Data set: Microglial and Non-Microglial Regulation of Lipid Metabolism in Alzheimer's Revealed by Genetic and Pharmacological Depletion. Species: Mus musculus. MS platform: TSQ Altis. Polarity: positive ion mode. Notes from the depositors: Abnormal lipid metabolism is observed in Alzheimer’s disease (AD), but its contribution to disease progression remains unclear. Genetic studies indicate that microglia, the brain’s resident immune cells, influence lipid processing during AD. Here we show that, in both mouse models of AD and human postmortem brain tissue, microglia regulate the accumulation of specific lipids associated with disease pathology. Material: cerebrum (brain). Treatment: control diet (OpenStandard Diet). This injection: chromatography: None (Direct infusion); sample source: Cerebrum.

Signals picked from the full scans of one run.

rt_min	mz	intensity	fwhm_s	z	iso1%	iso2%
0.41	248.2	1.0e4	7	-	-	-
0.41	336.0	9.4e3	4	-	-	-
0.41	268.0	7.3e3	4	-	-	-
0.41	453.3	7.1e3	4	-	-	-
0.41	454.1	7.1e3	8	-	-	-
0.43	289.1	1.2e5	4	-	-	-
0.43	307.2	4.7e4	4	1	24	-
0.43	239.1	3.4e4	5	-	-	-
0.43	408.9	3.2e4	3	-	-	-
0.43	397.4	2.8e4	7	-	-	-
0.43	541.1	2.7e4	6	1	53	-
0.43	306.2	2.2e4	3	-	-	-
0.43	398.5	1.8e4	6	-	-	-
0.43	320.2	1.7e4	5	-	-	-
0.43	228.7	1.7e4	4	-	-	-
0.43	284.3	1.6e4	3	-	-	-
0.43	231.2	1.6e4	3	-	-	-
0.43	403.0	1.6e4	4	-	-	-
0.43	510.4	1.3e4	9	-	-	-
0.43	276.3	1.3e4	4	-	-	-
0.43	531.0	1.2e4	6	-	-	-
0.43	511.6	1.0e4	4	-	-	-
0.43	242.3	8.7e3	4	-	-	-
0.44	327.2	8.3e4	4	1	26	-
0.44	220.2	3.9e4	3	-	-	-
0.44	325.2	2.6e4	3	-	-	-
0.44	285.1	2.6e4	11	-	-	-
0.44	323.2	2.2e4	3	-	-	-
0.44	529.4	1.7e4	4	-	-	-
0.44	574.5	1.4e4	6	-	-	-
0.44	314.1	1.3e4	6	-	-	-
0.44	420.1	1.1e4	6	-	-	-
0.44	315.9	9.9e3	4	-	-	-
0.44	334.2	7.6e3	4	-	-	-
0.45	338.1	5.1e4	4	1	36	-
0.45	369.2	2.9e4	4	-	-	-
0.45	210.1	1.4e4	4	-	-	-
0.47	348.3	3.0e4	4	-	-	-
0.47	367.3	2.4e4	6	-	-	-
0.47	360.3	2.0e4	6	-	-	-
0.47	587.6	1.6e4	4	-	-	-
0.47	294.1	1.1e4	2	-	-	-
0.47	336.3	9.6e3	7	-	-	-
